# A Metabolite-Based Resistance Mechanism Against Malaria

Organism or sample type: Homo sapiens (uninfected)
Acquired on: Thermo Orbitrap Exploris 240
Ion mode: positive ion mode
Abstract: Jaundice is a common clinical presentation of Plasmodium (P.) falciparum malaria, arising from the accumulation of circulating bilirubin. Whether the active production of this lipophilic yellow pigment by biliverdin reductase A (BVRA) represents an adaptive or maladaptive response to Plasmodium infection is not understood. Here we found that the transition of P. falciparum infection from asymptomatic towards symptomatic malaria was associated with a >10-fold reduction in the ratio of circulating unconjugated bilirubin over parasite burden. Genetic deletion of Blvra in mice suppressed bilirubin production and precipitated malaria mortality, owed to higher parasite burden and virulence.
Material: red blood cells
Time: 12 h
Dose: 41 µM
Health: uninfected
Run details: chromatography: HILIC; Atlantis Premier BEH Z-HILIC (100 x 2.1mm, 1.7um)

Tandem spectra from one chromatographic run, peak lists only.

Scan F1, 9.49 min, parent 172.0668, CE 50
40.7959:265 45.4840:292 60.0563:314 64.5743:258 77.0275:999 113.3583:248 119.9351:303

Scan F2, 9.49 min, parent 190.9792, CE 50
107.2569:999 143.5480:916

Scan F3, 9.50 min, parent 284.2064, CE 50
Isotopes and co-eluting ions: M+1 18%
79.9817:853 81.9999:808 107.1354:872 123.9539:999 188.8517:913 237.0491:993

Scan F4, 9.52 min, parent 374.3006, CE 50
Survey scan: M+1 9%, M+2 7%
62.2747:687 110.5362:737 117.4836:999 118.3467:733 124.0713:774 132.7714:836 157.4663:823 224.6469:773

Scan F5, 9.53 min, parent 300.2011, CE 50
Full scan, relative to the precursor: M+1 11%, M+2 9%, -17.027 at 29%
64.9796:991 67.3365:999 128.6205:955 233.5737:943

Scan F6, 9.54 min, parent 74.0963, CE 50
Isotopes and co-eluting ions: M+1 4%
46.0650:112 74.0964:999

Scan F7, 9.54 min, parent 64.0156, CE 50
41.6810:780 41.9778:887 43.9031:847 44.0510:805 44.2338:767 47.3948:785 50.9902:764 51.0058:768 55.3309:999 56.7188:779 57.9391:788 58.8094:905 61.0744:790 61.6204:774

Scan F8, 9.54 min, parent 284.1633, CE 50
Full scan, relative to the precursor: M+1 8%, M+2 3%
131.1174:136 239.1060:999 240.1102:129

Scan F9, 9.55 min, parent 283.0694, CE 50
88.0757:45 131.1179:115 239.1055:999 263.7563:47 283.0693:575

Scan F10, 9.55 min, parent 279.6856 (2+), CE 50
60.0808:66 67.0542:51 70.0651:125 84.0807:215 120.0807:163 128.1069:28 138.0913:32 183.1490:179 206.1517:358 206.6531:46 240.1713:46 241.1535:26 279.6860:999 306.2177:113

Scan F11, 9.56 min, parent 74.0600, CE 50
46.0651:999 74.0601:70

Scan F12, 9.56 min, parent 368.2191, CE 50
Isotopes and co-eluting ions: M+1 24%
50.7523:954 57.9484:861 108.4927:901 174.5147:999 177.3723:836 221.1318:793

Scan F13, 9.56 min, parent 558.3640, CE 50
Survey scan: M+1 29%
91.9193:869 200.1435:921 255.2748:910 521.9734:927 558.3689:999

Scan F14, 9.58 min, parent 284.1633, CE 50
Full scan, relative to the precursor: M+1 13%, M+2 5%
50.7851:203 53.3286:178 58.4246:195 61.4342:190 73.4037:208 94.3761:201 127.4147:209 133.8025:221 172.3443:196 181.1831:195 240.1094:697 241.1030:999

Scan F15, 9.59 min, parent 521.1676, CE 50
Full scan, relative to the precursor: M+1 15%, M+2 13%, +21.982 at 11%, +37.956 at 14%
261.0877:46 283.0291:25 283.0698:999 283.1105:23

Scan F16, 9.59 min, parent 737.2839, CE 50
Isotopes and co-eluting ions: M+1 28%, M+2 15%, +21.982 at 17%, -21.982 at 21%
157.1336:34 261.0878:999

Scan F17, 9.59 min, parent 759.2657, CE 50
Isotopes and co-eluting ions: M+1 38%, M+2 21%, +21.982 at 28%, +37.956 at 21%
261.0880:71 283.0698:999

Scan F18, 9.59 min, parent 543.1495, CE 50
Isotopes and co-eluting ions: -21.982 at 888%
106.9237:160 107.9841:162 261.0888:453 283.0689:999 287.0847:330 305.0155:547

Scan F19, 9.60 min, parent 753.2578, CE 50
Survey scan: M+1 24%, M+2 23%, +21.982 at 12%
277.0611:999 295.0638:25 515.1515:122

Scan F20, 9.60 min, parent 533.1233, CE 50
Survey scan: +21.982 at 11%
234.9684:26 264.9795:43 293.0102:51 295.0254:999 336.0524:59 533.1229:48

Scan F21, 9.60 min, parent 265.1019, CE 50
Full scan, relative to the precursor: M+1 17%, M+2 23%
56.0560:48 72.9614:56 114.0725:155 152.8225:47 182.8056:55 237.0383:50 247.0916:999

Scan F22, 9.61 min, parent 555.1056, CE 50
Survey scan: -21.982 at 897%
94.4950:73 99.3280:71 142.6522:68 161.2672:84 188.5126:77 228.4234:95 286.9979:100 317.0070:999 354.3419:68

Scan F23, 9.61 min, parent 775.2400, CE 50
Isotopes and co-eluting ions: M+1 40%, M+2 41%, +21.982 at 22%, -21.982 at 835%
252.0542:42 261.7276:43 277.0592:103 297.0222:121 299.0099:68 299.0453:999 407.0250:55 537.1282:131 566.7341:44 757.1656:49

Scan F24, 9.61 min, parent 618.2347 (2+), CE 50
205.6318:491 222.9830:399 228.4239:416 261.0888:999 1002.2910:486 1192.1116:520

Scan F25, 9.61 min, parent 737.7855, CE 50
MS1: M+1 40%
157.1334:45 261.0878:999 262.0904:64

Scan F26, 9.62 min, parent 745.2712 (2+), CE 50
177.9969:125 220.0459:121 238.3290:123 261.0882:999 277.0616:344 338.7269:128 1381.0190:151

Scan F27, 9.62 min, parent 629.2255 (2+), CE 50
130.5067:545 136.3647:567 166.6060:571 176.6761:531 261.0897:999 283.0695:857 295.8419:532 446.6166:608 1003.1676:577

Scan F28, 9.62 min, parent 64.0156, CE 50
46.0746:895 48.0261:922 49.3646:999

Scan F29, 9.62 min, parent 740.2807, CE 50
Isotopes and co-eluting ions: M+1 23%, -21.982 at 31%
121.0296:37 157.1337:83 261.0880:999 262.0904:561 263.0843:505 264.0878:181 440.8719:40 624.1716:36

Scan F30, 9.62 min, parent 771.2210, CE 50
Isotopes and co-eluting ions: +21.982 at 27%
264.9790:35 293.0101:51 295.0255:999 336.0533:56 533.1244:213

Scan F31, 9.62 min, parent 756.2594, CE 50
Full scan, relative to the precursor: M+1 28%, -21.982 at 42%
261.0877:361 277.0609:999 278.0610:366 279.0592:781 283.0694:431 445.3734:380

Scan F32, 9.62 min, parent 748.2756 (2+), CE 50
177.7234:141 261.0887:780 283.0697:999 360.6619:146 579.6507:155 1124.6248:136 1330.6591:154

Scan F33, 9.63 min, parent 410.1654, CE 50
60.3975:105 75.0619:107 77.0273:185 154.5268:130 239.1064:999

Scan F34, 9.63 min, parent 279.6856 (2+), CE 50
60.0809:72 62.4442:69 70.0654:114 84.0804:357 91.8125:62 120.0809:267 183.1499:257 206.1519:608 279.6861:999 306.2178:214 546.1129:66

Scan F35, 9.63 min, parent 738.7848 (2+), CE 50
157.1336:42 261.0880:999 262.0909:368 263.0846:140

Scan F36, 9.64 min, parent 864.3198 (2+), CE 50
157.1333:57 245.0532:69 261.0878:999 277.0617:643 332.1871:53 366.5045:54 385.0333:66 499.1907:142 645.4119:67 1113.9139:75 1259.8053:68

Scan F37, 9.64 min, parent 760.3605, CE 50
201.2447:79 239.1064:352 283.0701:999 284.0715:383 332.8035:88

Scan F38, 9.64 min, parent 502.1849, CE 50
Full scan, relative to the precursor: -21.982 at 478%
94.0224:51 107.8598:47 239.1057:357 247.0920:999 247.1222:73 263.0853:84 265.1039:58 413.9006:43 413.9744:45

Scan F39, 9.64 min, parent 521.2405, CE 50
103.9189:66 238.1865:61 259.8933:56 283.0699:999 476.9167:70

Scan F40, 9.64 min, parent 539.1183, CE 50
59.9343:46 128.0945:131 270.9733:79 299.0069:139 301.0189:999 539.1182:153

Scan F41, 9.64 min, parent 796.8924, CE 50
111.0866:605 214.0226:632 299.0450:999 724.4990:646

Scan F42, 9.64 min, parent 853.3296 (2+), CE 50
185.4975:88 239.1057:999 277.0613:695 515.1474:97 1270.5404:103

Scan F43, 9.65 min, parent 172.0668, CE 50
55.9683:97 60.0566:439 77.0273:999 78.0366:234 107.0656:213 154.0434:159 160.9332:115

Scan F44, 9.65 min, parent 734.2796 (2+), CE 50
228.4277:178 230.6661:100 239.1060:999 277.0533:662 295.0637:129 297.9345:98 466.3275:89 515.1508:619 761.7875:99 1426.3385:103

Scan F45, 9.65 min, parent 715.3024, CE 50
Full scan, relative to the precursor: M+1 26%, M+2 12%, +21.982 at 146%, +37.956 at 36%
131.1188:136 190.9612:133 194.2468:119 239.1057:999 240.1087:518 241.1026:346 242.1077:139

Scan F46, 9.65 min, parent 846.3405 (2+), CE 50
239.1052:974 240.1078:330 261.0875:999 438.9577:282 721.0752:281 1163.5081:296

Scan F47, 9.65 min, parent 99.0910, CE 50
71.0606:737 85.8964:717 93.9936:999

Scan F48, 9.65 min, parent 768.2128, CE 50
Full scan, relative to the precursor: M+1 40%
157.1338:355 214.9003:222 262.0072:731 292.0261:999 293.0260:525 448.1470:344 530.1210:781

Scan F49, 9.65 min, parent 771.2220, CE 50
94.0292:91 238.2792:95 295.0268:126 296.0244:816 297.0221:999 298.0228:987 534.1249:113 536.1198:484

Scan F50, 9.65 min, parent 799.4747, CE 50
99.8952:915 201.2566:969 210.1262:878 263.9561:999 283.0213:821

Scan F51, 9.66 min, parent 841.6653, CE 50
100.4290:875 165.5092:926 166.5676:908 204.4752:939 635.5156:999 816.8947:926

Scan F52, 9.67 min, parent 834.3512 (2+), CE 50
170.1403:93 172.6842:83 199.1399:91 239.1058:999 937.9652:86 1220.4291:85 1281.0377:84

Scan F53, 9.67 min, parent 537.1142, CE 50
98.9015:62 170.9083:60 296.0238:91 297.0228:260 298.0236:142 299.0173:999 537.1209:80

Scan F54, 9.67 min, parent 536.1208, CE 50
296.0244:518 297.0213:530 298.0216:999 339.0487:64 536.1242:154

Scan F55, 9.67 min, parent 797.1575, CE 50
120.8064:781 175.3533:734 228.4333:999 321.0007:946 334.3874:810 537.1449:858

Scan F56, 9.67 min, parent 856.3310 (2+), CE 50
239.1079:251 261.0865:999 793.9144:160 897.0690:153 1221.9572:168 1647.1208:163

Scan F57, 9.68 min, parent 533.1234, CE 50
234.9681:26 264.9792:36 293.0094:49 295.0255:999 336.0524:46 533.1226:37

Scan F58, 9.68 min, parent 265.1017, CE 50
94.0664:44 114.0724:132 133.8321:53 247.0918:999

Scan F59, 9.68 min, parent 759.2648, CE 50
108.9701:43 213.8115:51 239.1056:93 261.0881:135 283.0696:999 418.7234:46

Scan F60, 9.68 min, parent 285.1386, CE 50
82.9861:182 131.1181:220 240.1087:999 241.1014:936

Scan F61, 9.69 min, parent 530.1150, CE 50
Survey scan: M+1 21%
91.0833:470 95.0342:383 157.1335:898 253.9873:467 262.0089:860 264.0043:634 293.0260:806 294.0217:692 295.0251:999 310.0284:479 444.0137:380 522.4641:399

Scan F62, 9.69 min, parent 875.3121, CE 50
106.1044:953 262.1058:930 277.0638:999 461.8253:848

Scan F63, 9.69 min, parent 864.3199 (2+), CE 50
261.0874:999 262.0891:258 277.0637:539 426.2538:128 966.5554:117

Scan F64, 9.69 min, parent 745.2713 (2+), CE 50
163.8725:142 208.7950:131 261.0881:999 277.0612:297 333.7186:128 412.8728:118 429.8810:138 517.9905:119 1214.8904:173

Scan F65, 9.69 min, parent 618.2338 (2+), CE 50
173.7986:802 198.2101:690 261.0882:999 268.0926:842 318.1521:750 404.6187:780 429.3195:856

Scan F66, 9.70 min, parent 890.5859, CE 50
108.8516:733 209.6448:736 493.5024:999

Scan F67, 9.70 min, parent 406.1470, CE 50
50.1631:437 54.0902:515 69.4744:478 105.6327:504 228.4120:427 239.1057:742 241.1017:999

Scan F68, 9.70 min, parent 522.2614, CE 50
94.0937:917 94.9363:971 340.0706:999 361.9483:865

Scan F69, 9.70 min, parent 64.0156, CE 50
47.7794:964 49.1485:885 61.6463:999

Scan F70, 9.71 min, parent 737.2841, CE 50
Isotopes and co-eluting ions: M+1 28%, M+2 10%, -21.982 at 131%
157.1333:40 261.0878:999

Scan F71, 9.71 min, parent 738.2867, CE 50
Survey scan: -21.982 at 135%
157.1335:48 261.0877:999 262.0907:452

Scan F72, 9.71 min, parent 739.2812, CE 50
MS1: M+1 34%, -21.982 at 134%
157.1330:66 261.0878:999 262.0906:176 263.0846:403

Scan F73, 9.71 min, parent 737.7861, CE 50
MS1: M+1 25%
157.1334:40 261.0877:999 262.0907:56

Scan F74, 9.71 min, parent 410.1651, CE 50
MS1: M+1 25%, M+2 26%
70.0424:156 112.0798:157 131.1180:205 214.8373:143 225.8303:156 239.1062:999 254.0946:140

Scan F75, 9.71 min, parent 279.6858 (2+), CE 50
61.0340:150 84.0809:265 120.0803:273 182.7786:153 183.1485:288 196.8700:144 206.1525:370 236.5889:140 279.6857:999 306.2166:153 310.3894:158

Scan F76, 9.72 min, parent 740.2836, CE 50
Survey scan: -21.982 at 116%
94.9505:45 158.1378:49 261.0351:52 261.0879:999 262.0911:548 263.0846:475 264.0887:192 448.6860:52

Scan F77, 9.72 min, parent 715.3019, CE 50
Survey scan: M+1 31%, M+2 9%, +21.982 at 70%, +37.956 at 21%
88.0756:47 131.1178:105 152.0375:31 239.1059:999

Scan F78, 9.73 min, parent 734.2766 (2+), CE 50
152.0377:68 239.1059:999 277.0536:570 295.0640:80 515.1521:588 1181.3706:68

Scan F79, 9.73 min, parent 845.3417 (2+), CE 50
152.0975:91 181.6323:85 228.4318:134 239.1059:999 261.0883:811 307.1056:83 355.1425:84 499.1812:157 530.9981:89 732.8384:96

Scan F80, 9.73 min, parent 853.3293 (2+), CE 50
171.1096:47 239.1059:999 277.0610:607 467.0252:53 514.3447:50 515.1534:116 1075.1212:57

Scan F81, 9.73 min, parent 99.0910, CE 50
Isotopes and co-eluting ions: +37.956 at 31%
43.9834:772 50.9948:870 58.0873:744 58.9302:860 63.8966:762 69.9333:871 70.9246:735 75.9560:840 81.9768:805 86.9023:929 87.0976:721 90.9074:754 94.0506:999 99.0920:970

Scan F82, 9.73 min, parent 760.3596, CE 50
239.1069:999 283.0704:484 284.0715:306 398.2394:216 505.7074:247

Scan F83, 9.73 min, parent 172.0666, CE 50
60.0565:467 63.0173:173 67.0544:291 77.0275:999 99.0279:182 121.0230:190 141.0978:207 151.1675:212

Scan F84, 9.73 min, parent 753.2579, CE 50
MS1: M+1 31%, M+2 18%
101.9886:358 277.0613:952 278.0623:563 279.0599:999 299.9205:363 546.7904:475 700.7557:377

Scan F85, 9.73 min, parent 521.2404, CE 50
55.8460:125 61.9964:134 62.7437:122 65.2700:161 94.7002:177 94.8024:125 283.0705:999 481.8827:176

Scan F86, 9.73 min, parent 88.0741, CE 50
41.3118:130 43.0179:271 45.6634:121 47.1852:164 62.7957:130 70.0652:578 88.0756:999

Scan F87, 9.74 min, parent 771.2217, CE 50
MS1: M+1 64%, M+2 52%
264.9775:34 293.0096:38 295.0254:999 336.0512:44 533.1230:219

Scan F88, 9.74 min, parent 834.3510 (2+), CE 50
178.1052:87 225.4376:84 239.1060:999 240.1081:131 1345.6750:91

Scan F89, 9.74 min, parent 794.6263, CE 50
104.9840:397 261.0887:849 317.0082:603 318.0090:999 474.1362:418 502.9772:478 516.9025:446 537.7114:407 556.0988:695

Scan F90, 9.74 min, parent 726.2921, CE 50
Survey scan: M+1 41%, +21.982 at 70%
110.0194:491 239.1054:999 261.0750:821 499.1681:609 520.9699:639 545.6509:558

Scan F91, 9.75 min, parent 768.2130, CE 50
157.1333:532 216.0975:285 251.9853:318 262.0073:922 292.0264:999 293.0272:561 457.8495:217 530.1268:516 618.3743:284
